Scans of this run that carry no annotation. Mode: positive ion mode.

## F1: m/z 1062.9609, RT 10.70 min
<pre>
1) 245.9275|361
2) 319.9386|239
3) 545.9609|249
4) 677.9897|328
5) 730.4365|267
6) 789.9858|295
7) 978.9512|310
8) 995.9580|915
9) 1039.8652|244
10) 1039.9479|999
</pre>

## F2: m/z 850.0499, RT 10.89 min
<pre>
1) 149.9452|77
2) 185.9483|87
3) 245.9371|145
4) 319.9297|106
5) 675.9860|187
6) 707.3775|82
7) 784.0034|71
8) 807.9995|999
9) 808.9950|194
10) 850.0422|237
</pre>

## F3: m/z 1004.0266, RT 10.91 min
<pre>
1) 321.1947|106
2) 614.5587|119
3) 728.9641|145
4) 775.1979|113
5) 849.0886|132
6) 849.7881|122
7) 870.6556|116
8) 942.8419|113
9) 943.9919|999
10) 944.9964|268
</pre>

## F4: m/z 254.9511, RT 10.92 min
<pre>
1) 149.9844|139
2) 159.0007|157
3) 171.9768|135
4) 177.0826|139
5) 199.1157|223
6) 213.9194|465
7) 229.9568|143
8) 231.9319|999
9) 235.8707|139
10) 246.8145|150
</pre>

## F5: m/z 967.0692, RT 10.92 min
<pre>
1) 110.1487|113
2) 245.9393|102
3) 247.9305|70
4) 452.9290|77
5) 453.9407|95
6) 549.6329|71
7) 771.2797|86
8) 780.1354|71
9) 922.0107|999
10) 923.0071|288
</pre>

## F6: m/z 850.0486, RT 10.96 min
<pre>
1) 185.1385|100
2) 228.9113|150
3) 245.9387|168
4) 359.9384|101
5) 583.9883|94
6) 750.1312|90
7) 807.9981|999
8) 809.0038|100
9) 809.9955|117
10) 850.0561|209
</pre>

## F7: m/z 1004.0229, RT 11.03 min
<pre>
1) 297.9038|125
2) 449.2488|132
3) 549.7474|160
4) 577.5687|125
5) 726.6475|132
6) 783.0800|118
7) 788.9894|125
8) 847.2230|149
9) 943.9933|999
10) 944.9875|212
</pre>

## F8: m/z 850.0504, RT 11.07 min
<pre>
1) 185.9510|98
2) 227.9629|82
3) 243.9413|117
4) 320.9204|118
5) 359.9409|87
6) 539.8235|97
7) 582.2996|69
8) 695.9902|80
9) 807.9998|999
10) 809.0136|120
</pre>

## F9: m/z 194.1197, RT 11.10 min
<pre>
1) 76.9685|185
2) 89.0641|213
3) 107.0689|175
4) 135.0446|516
5) 136.0069|170
6) 149.9900|256
7) 164.9912|161
8) 166.0972|156
9) 177.0029|194
10) 194.1172|999
</pre>

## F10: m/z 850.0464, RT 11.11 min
<pre>
1) 228.9092|70
2) 258.9579|70
3) 265.0185|59
4) 363.2300|80
5) 514.0724|61
6) 675.9876|101
7) 676.0207|120
8) 808.0071|999
9) 809.0148|182
10) 850.0383|104
</pre>

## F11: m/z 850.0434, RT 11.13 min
<pre>
1) 152.9977|72
2) 230.9296|116
3) 244.9297|83
4) 543.9709|116
5) 675.9936|130
6) 737.8901|75
7) 807.9952|999
8) 809.0002|224
9) 846.9924|102
10) 850.0491|70
</pre>

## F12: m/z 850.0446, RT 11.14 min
<pre>
1) 236.9633|82
2) 245.9375|216
3) 247.9319|90
4) 377.2215|88
5) 411.9443|123
6) 583.9754|86
7) 675.9933|88
8) 808.0044|999
9) 809.0017|198
10) 850.0398|202
</pre>

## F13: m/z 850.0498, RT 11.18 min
<pre>
1) 212.9149|98
2) 245.9386|94
3) 246.9285|183
4) 247.9299|75
5) 543.9635|113
6) 563.9613|95
7) 675.9689|105
8) 807.9989|999
9) 809.0030|159
10) 850.0497|237
</pre>

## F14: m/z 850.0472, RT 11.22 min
<pre>
1) 149.0932|81
2) 182.9760|131
3) 236.9608|97
4) 245.9386|89
5) 340.8501|105
6) 457.7578|91
7) 502.9670|81
8) 779.9307|85
9) 794.8877|83
10) 808.0045|999
</pre>

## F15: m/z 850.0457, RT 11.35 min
<pre>
1) 232.9219|88
2) 245.9366|126
3) 299.9388|82
4) 319.9268|88
5) 563.9691|153
6) 675.9812|111
7) 717.7368|83
8) 808.0004|999
9) 808.9985|236
10) 850.0503|168
</pre>

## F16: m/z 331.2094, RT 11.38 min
<pre>
1) 124.1202|999
2) 135.0004|660
3) 206.1282|829
4) 227.2007|679
5) 233.8414|773
6) 282.9511|679
7) 283.8992|980
8) 286.1914|697
9) 317.8700|886
10) 329.1812|679
</pre>

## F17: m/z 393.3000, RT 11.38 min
<pre>
1) 149.0265|123
2) 246.9243|114
3) 252.3118|99
4) 298.9293|92
5) 325.1504|90
6) 326.1435|90
7) 347.1896|133
8) 366.1877|114
9) 385.9577|130
10) 393.2972|999
</pre>

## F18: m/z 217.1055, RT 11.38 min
<pre>
1) 99.0428|61
2) 134.9919|96
3) 142.0243|114
4) 169.0178|79
5) 169.9480|73
6) 173.0732|32
7) 174.9522|131
8) 184.9820|111
9) 206.9977|90
10) 217.1038|999
</pre>

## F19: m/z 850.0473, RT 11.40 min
<pre>
1) 155.9818|51
2) 171.1104|51
3) 243.9423|78
4) 245.9399|72
5) 250.9347|63
6) 664.4600|55
7) 675.9879|91
8) 808.0007|999
9) 809.0086|147
10) 850.0367|260
</pre>

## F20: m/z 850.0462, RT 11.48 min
<pre>
1) 182.1273|42
2) 522.1595|48
3) 563.9634|53
4) 675.9724|49
5) 759.0686|42
6) 808.0039|999
7) 809.0043|166
8) 850.0433|140
</pre>

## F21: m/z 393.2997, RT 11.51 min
<pre>
1) 149.0232|141
2) 150.0288|45
3) 163.1438|45
4) 167.0518|45
5) 184.9835|48
6) 212.8795|49
7) 239.0590|47
8) 269.0964|53
9) 353.0403|66
10) 393.2961|999
</pre>

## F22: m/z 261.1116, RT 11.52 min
<pre>
1) 130.0588|138
2) 133.1013|131
3) 164.9868|85
4) 169.0852|89
5) 186.7753|138
6) 194.9827|159
7) 219.1239|103
8) 227.1374|184
9) 235.8684|85
10) 261.1117|999
</pre>

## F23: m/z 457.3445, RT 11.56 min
<pre>
1) 91.0570|110
2) 133.0837|70
3) 190.8982|55
4) 209.0347|82
5) 268.8909|93
6) 321.0672|59
7) 357.1490|72
8) 370.1091|59
9) 410.7592|76
10) 457.3447|999
</pre>

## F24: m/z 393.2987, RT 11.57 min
<pre>
1) 99.1154|91
2) 116.8994|123
3) 119.0896|84
4) 149.0295|178
5) 227.2011|89
6) 228.2050|134
7) 243.1737|139
8) 369.9757|86
9) 391.2029|86
10) 393.2958|999
</pre>

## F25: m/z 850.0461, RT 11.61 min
<pre>
1) 227.9315|72
2) 300.2568|67
3) 451.9547|70
4) 563.9622|81
5) 588.3605|53
6) 807.7330|53
7) 808.0025|999
8) 809.0054|297
9) 810.0223|59
10) 850.0580|157
</pre>

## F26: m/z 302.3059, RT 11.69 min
<pre>
1) 88.0760|159
2) 95.0829|97
3) 143.0924|136
4) 148.9675|128
5) 152.1466|97
6) 199.8709|124
7) 230.1472|101
8) 233.9889|128
9) 282.3091|89
10) 302.3082|999
</pre>

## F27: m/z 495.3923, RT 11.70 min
<pre>
1) 98.9845|999
2) 116.9933|117
3) 155.0096|64
4) 232.0442|46
5) 237.1466|56
6) 266.2493|43
7) 319.9549|56
8) 434.7784|62
9) 457.3365|153
10) 493.2316|49
</pre>

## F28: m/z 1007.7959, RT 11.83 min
<pre>
1) 283.2633|999
2) 284.2672|145
3) 311.2947|964
4) 312.2971|196
</pre>

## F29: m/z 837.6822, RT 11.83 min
<pre>
1) 144.0704|16
2) 273.1289|15
3) 311.2982|124
4) 312.2951|69
5) 580.9716|15
6) 833.7291|21
7) 834.5636|17
8) 834.7173|20
9) 836.0286|27
10) 837.6777|999
</pre>

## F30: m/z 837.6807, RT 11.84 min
<pre>
1) 89.0614|13
2) 175.1317|12
3) 178.1260|13
4) 202.0236|12
5) 311.2925|54
6) 312.2991|50
7) 396.9540|13
8) 400.3731|13
9) 807.9863|16
10) 837.6794|999
</pre>

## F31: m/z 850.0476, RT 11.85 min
<pre>
1) 98.9838|153
2) 245.9340|216
3) 311.2918|129
4) 435.3579|240
5) 543.9582|137
6) 675.9710|115
7) 808.0021|999
8) 808.9996|246
9) 846.7064|119
10) 850.0532|203
</pre>

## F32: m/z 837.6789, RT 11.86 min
<pre>
1) 182.0460|11
2) 311.2929|57
3) 312.3022|33
4) 403.2852|11
5) 553.4044|13
6) 716.4391|10
7) 833.7285|15
8) 835.5697|19
9) 836.0239|17
10) 837.6791|999
</pre>

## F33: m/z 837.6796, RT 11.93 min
<pre>
1) 311.2969|76
2) 312.3011|33
3) 313.2997|19
4) 737.5001|7
5) 833.7263|14
6) 834.7299|14
7) 835.5864|7
8) 835.6767|7
9) 836.0308|10
10) 837.6804|999
</pre>

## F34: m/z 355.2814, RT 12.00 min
<pre>
1) 93.0394|69
2) 261.7880|48
3) 276.8692|44
4) 283.8405|42
5) 331.3201|53
6) 336.3339|43
7) 353.1615|63
8) 353.1990|120
9) 353.3592|43
10) 355.2844|999
</pre>

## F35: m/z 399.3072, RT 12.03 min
<pre>
1) 95.0844|186
2) 101.0947|82
3) 107.0856|84
4) 109.1036|84
5) 121.1107|91
6) 123.1167|89
7) 149.1326|186
8) 285.2813|84
9) 333.8259|84
10) 399.3120|999
</pre>

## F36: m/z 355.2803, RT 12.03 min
<pre>
1) 133.9728|233
2) 206.1974|108
3) 209.1813|146
4) 266.2496|136
5) 308.9001|146
6) 323.8194|129
7) 328.9234|118
8) 331.3074|115
9) 336.2934|129
10) 355.2824|999
</pre>

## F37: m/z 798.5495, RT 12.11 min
<pre>
1) 312.2893|88
2) 520.5097|64
3) 538.5201|999
4) 539.5223|350
5) 540.5258|59
6) 795.6368|221
7) 796.6291|81
</pre>

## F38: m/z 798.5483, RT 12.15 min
<pre>
1) 252.2661|43
2) 294.2788|62
3) 312.2885|67
4) 520.5169|106
5) 521.5070|66
6) 538.5201|999
7) 539.5229|307
8) 540.5314|91
9) 795.6373|122
10) 796.6443|69
</pre>

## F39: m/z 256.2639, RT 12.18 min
<pre>
1) 83.0842|84
2) 89.0499|58
3) 95.0833|166
4) 139.1097|71
5) 249.9050|73
6) 256.2663|999
</pre>

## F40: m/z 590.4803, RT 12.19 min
<pre>
1) 105.9976|174
2) 191.1942|143
3) 334.2369|164
4) 348.2547|298
5) 352.2534|999
6) 366.2668|844
7) 367.2775|145
8) 572.4737|319
9) 573.4970|187
10) 590.4733|128
</pre>

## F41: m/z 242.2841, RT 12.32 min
<pre>
1) 142.9662|125
2) 156.9890|73
3) 193.1469|115
4) 201.2003|52
5) 208.8616|47
6) 208.8822|80
7) 213.8853|52
8) 233.8824|57
9) 236.8734|153
10) 242.2879|999
</pre>

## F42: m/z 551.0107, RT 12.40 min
<pre>
1) 95.0095|315
2) 115.9639|765
3) 133.9707|793
4) 151.9809|407
5) 471.9844|832
6) 481.9930|355
7) 497.4848|298
8) 527.9889|840
9) 528.9909|440
10) 536.9983|999
</pre>

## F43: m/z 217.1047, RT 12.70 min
<pre>
1) 107.0641|160
2) 113.9691|198
3) 128.9900|177
4) 131.0856|143
5) 151.9385|139
6) 169.9498|249
7) 174.9706|143
8) 200.8839|143
9) 211.0142|177
10) 217.1035|999
</pre>

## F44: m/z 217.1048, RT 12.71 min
<pre>
1) 111.9673|78
2) 113.9655|92
3) 114.9689|86
4) 128.9488|81
5) 149.0091|92
6) 175.9594|154
7) 197.0271|86
8) 203.9536|83
9) 211.9204|97
10) 217.1062|999
</pre>

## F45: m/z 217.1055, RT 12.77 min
<pre>
1) 117.9992|72
2) 126.9666|91
3) 134.0474|102
4) 134.9712|95
5) 145.0882|86
6) 146.9977|129
7) 169.9517|95
8) 175.0050|88
9) 195.9897|125
10) 217.1029|999
</pre>

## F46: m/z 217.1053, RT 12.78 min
<pre>
1) 131.9720|158
2) 133.9355|232
3) 146.9919|166
4) 151.9423|245
5) 153.9380|158
6) 161.1297|191
7) 168.9464|149
8) 175.9672|187
9) 182.0033|137
10) 217.1043|999
</pre>

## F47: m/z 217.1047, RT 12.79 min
<pre>
1) 94.0623|99
2) 108.9563|96
3) 131.9731|126
4) 133.9307|159
5) 149.9832|106
6) 172.0984|149
7) 176.9682|159
8) 193.0417|86
9) 194.1078|136
10) 217.1048|999
</pre>

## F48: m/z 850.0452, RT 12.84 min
<pre>
1) 212.9169|127
2) 243.9469|135
3) 246.9244|103
4) 385.7490|99
5) 408.6607|101
6) 523.9639|95
7) 526.8688|89
8) 807.9905|999
9) 809.0174|277
10) 850.0405|91
</pre>

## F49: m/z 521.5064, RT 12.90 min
<pre>
1) 167.0370|158
2) 299.0669|158
3) 337.2651|217
4) 421.3520|190
5) 441.1247|241
6) 451.0687|182
7) 451.5026|174
8) 498.5002|999
9) 498.7179|253
10) 507.4984|707
</pre>

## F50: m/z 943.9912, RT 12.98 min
<pre>
1) 355.9053|106
2) 464.9445|109
3) 490.1460|122
4) 530.5638|106
5) 645.6210|134
6) 786.4272|106
7) 797.7318|114
8) 851.8166|125
9) 854.6642|128
10) 943.9932|999
</pre>

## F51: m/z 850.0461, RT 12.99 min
<pre>
1) 246.9195|172
2) 299.9249|98
3) 366.2151|102
4) 474.7881|79
5) 523.9566|85
6) 704.8371|90
7) 758.2782|94
8) 808.0010|999
9) 809.0018|356
10) 850.0452|198
</pre>

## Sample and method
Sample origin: Homo sapiens
Mass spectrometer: maXis
Preparation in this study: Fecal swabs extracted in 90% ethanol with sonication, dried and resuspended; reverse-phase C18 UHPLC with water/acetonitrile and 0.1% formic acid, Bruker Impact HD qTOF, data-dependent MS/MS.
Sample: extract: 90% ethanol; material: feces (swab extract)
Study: AMG 500 09202016
